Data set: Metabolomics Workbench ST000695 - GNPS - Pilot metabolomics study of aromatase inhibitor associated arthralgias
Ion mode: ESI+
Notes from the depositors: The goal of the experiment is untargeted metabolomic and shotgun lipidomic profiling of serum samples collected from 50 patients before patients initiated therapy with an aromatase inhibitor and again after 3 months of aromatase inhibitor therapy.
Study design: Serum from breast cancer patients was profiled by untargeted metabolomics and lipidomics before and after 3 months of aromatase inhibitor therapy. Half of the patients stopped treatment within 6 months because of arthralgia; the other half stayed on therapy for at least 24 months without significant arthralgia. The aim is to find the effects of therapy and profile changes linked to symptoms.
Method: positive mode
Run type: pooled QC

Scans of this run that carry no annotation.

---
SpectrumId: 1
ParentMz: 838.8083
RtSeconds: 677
masses: [565.5489,537.5157,551.5029,626.9989,821.7974,579.5281,821.0170,773.5303,761.5093,821.0538]
heights: [100,23,20,15,11,10,5,3,2,2]

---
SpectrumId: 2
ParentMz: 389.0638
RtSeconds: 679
masses: [195.0358,116.9683,371.0547,389.0660,134.9786]
heights: [100,27,21,7,4]

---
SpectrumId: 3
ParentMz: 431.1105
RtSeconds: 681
masses: [237.0822,195.0354,116.9681,431.1119,134.9783]
heights: [100,72,18,14,4]

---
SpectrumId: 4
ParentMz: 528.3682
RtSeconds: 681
masses: [528.3739,511.4752,511.3384,87.0435,311.2507,195.0335,493.4142,233.1747,59.0536,175.1306,291.1841,117.1009,101.0583,203.1238]
heights: [100,50,16,12,11,9,7,5,5,5,3,2,2,1]

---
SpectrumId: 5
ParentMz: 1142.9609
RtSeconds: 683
masses: [429.3729,445.3684,1125.9426,1142.9691]
heights: [100,14,10,10]

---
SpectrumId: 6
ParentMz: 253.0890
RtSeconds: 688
masses: [195.0359,116.9685,59.0631,253.0893,134.9784,88.9375,152.9885,114.9520]
heights: [100,66,40,12,6,3,3,2]

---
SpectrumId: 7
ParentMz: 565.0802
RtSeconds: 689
masses: [371.0540,195.0363,329.0072,565.0856,310.9936,268.9542,116.9676]
heights: [100,23,12,10,5,3,2]

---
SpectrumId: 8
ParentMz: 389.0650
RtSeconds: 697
masses: [195.0362,116.9683,371.0546,389.0652,134.9786]
heights: [100,26,19,7,4]

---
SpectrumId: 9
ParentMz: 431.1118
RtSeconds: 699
masses: [237.0825,195.0357,116.9680,431.1107,134.9783]
heights: [100,65,15,8,3]

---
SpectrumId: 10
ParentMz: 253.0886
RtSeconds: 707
masses: [195.0365,116.9685,59.0634,253.0899,134.9790,152.9889,88.9376,114.9527]
heights: [100,67,40,11,6,2,2,2]

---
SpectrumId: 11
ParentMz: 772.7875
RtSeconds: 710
masses: [772.7948,755.7592,475.5262,184.0728,279.2329,755.5947,643.6460,361.3761,492.5434,737.5254,298.2731,97.1021,492.5701,253.2902,571.6133,279.3077,545.5380,167.1766]
heights: [100,80,36,13,7,5,5,5,5,5,5,4,4,4,3,3,3,3]

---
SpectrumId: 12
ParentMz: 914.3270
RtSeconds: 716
masses: [914.3261,610.8723,609.8680,611.8770,612.8842,613.8897,608.8584,614.8896,829.7171]
heights: [100,29,25,22,13,6,2,1,1]

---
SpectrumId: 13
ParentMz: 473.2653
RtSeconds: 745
masses: [195.0363,237.0827,473.2649,279.0937,116.9681,59.0628,412.9622,388.2062,134.9784]
heights: [100,99,42,20,19,8,4,4,3]

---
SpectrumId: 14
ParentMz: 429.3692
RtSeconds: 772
masses: [429.3733,371.0551,165.0907,195.0364,383.3316,235.0684,116.9678,163.1109,59.0625,237.0825,310.9960,412.2688,205.1238,329.0107,177.0904,191.1066,219.1409,371.3241]
heights: [100,30,28,21,14,5,5,4,4,4,3,3,3,3,3,3,2,2]

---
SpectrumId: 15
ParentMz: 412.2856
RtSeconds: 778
masses: [218.0214,217.0180,395.2649,310.9767,293.0057,232.9822,195.0359,352.0414,87.0453,196.0399,371.1617,59.0518,175.1328,203.1283,117.0901,367.2680,250.9926,100.1136]
heights: [100,98,57,21,16,16,16,14,10,9,8,7,7,6,6,5,4,4]

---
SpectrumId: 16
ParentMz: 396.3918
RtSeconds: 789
masses: [59.0631,149.0233,379.2461,101.0604,396.3935,379.2119,343.2311,261.1497,325.2186,351.2379,361.2257,249.0784,217.1445,115.0771,378.1874,119.0704,379.3167,250.1912]
heights: [100,67,43,40,40,32,10,10,10,9,8,8,6,5,5,5,5,5]

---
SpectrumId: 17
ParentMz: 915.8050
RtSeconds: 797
masses: [915.8113,721.4849,59.0631,611.8779,833.6037,898.6864,253.0897,612.8860,195.0366,721.5306]
heights: [100,10,4,3,2,2,1,1,1,1]

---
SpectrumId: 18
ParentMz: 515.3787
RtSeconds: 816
masses: [515.3862,455.0062,238.9996,195.0354,237.0830,59.0632,455.2243,217.0202,321.2422,454.9701,437.2164,457.1082,498.4624,455.0984,239.0892,116.9666,427.0620,411.0455]
heights: [100,52,26,23,20,16,14,11,10,9,8,7,6,5,4,3,3,3]

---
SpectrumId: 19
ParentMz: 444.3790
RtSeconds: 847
masses: [444.3734,59.0635,427.3098,315.1776,250.1801,427.3684,384.2225,185.1180,233.1904,409.3668,165.0928,384.0289,347.3143,427.3996,195.0372,209.1160,133.0867,151.0999]
heights: [100,98,91,51,45,36,33,17,14,14,13,11,10,9,8,8,8,7]

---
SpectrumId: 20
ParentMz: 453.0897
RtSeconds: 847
masses: [259.0654,453.0955,217.0183,332.9657]
heights: [100,32,29,7]

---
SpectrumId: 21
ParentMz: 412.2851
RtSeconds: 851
masses: [218.0213,217.0179,395.2640,310.9769,232.9823,293.0035,195.0352,87.0453,352.0397,196.0385,59.0516,175.1323,117.0917,367.2702,100.1129,59.0622,371.1609,311.0163]
heights: [100,92,48,17,17,16,12,12,12,8,6,6,6,5,5,5,4,4]

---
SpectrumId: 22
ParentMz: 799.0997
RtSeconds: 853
masses: [411.0465,217.0179,605.0750,799.1001,587.0612,393.0345]
heights: [100,55,30,17,4,2]

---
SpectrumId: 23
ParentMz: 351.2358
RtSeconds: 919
masses: [334.2221,298.2012,316.2124,280.1925,223.1693,187.1488,205.1595,268.9983,232.9831,186.9942,195.0350,293.0071,263.0577,157.0829,334.3078,217.0186,250.9947,121.1002]
heights: [100,69,46,21,20,15,15,15,13,13,9,8,8,7,7,6,6,5]

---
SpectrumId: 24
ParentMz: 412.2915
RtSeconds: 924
masses: [218.0213,217.0179,395.2628,310.9760,232.9826,293.0054,352.0435,195.0363,87.0458,175.1327,371.1610,117.0918,196.0380,59.0526,367.2671,311.0078,250.9927,100.1132]
heights: [100,96,45,19,17,17,14,11,10,8,8,8,7,7,6,6,5,4]

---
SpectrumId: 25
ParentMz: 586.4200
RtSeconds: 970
masses: [586.4142,551.4986,195.0356,569.3851,196.0398,313.2719,87.0444,175.1333,203.1264,569.4161,116.9698,319.2095,526.2006,117.0917,59.0502,466.9667,392.3091,233.1688]
heights: [100,22,19,12,6,5,3,3,3,3,2,1,1,1,1,1,1,1]

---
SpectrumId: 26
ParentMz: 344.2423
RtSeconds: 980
masses: [327.0782,327.2028,326.2324,215.0259,152.0620,251.0483,233.0374,327.0072,240.0041,308.2222,153.0712,98.9846,251.1994,240.1607,228.0914]
heights: [100,10,9,6,5,4,3,3,3,3,3,3,3,2,2]

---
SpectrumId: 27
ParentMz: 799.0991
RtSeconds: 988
masses: [411.0473,217.0177,605.0754,799.1038,587.0626,393.0364]
heights: [100,60,31,17,4,2]

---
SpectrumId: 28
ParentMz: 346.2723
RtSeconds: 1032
masses: [286.2197,328.2506,310.2378,329.0056,329.0862,75.0273,59.0632,98.9844,117.0732,253.0000,217.1940,329.2582,181.0152,329.2196,76.0413,235.2036,304.2347,174.9911]
heights: [100,52,39,30,25,20,18,13,12,11,9,8,7,6,5,5,5,5]

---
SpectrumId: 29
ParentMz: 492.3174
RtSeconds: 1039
masses: [475.2957,363.1725,419.2336,307.1086,251.0457,407.2231,434.2534,475.3573,457.3300]
heights: [100,92,57,35,30,8,4,3,3]

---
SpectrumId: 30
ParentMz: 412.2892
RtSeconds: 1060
masses: [218.0210,217.0175,395.2633,310.9794,293.0068,232.9823,195.0362,87.0462,175.1318,352.0373,371.1680,367.2638,117.0912,250.9918,59.0510,394.2686,261.1700,352.0530]
heights: [100,93,58,28,25,24,17,9,9,9,8,7,7,6,6,6,5,5]

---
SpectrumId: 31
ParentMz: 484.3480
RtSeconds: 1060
masses: [484.3470,467.3221,101.0613,423.9532,424.1860,217.1494,448.1585,431.2673,175.1322,422.1824,290.1313,59.0515,449.3301,275.1848,423.9981,424.1674,422.1675,324.1336]
heights: [100,51,29,8,6,6,5,4,4,4,3,2,2,2,2,2,2,2]
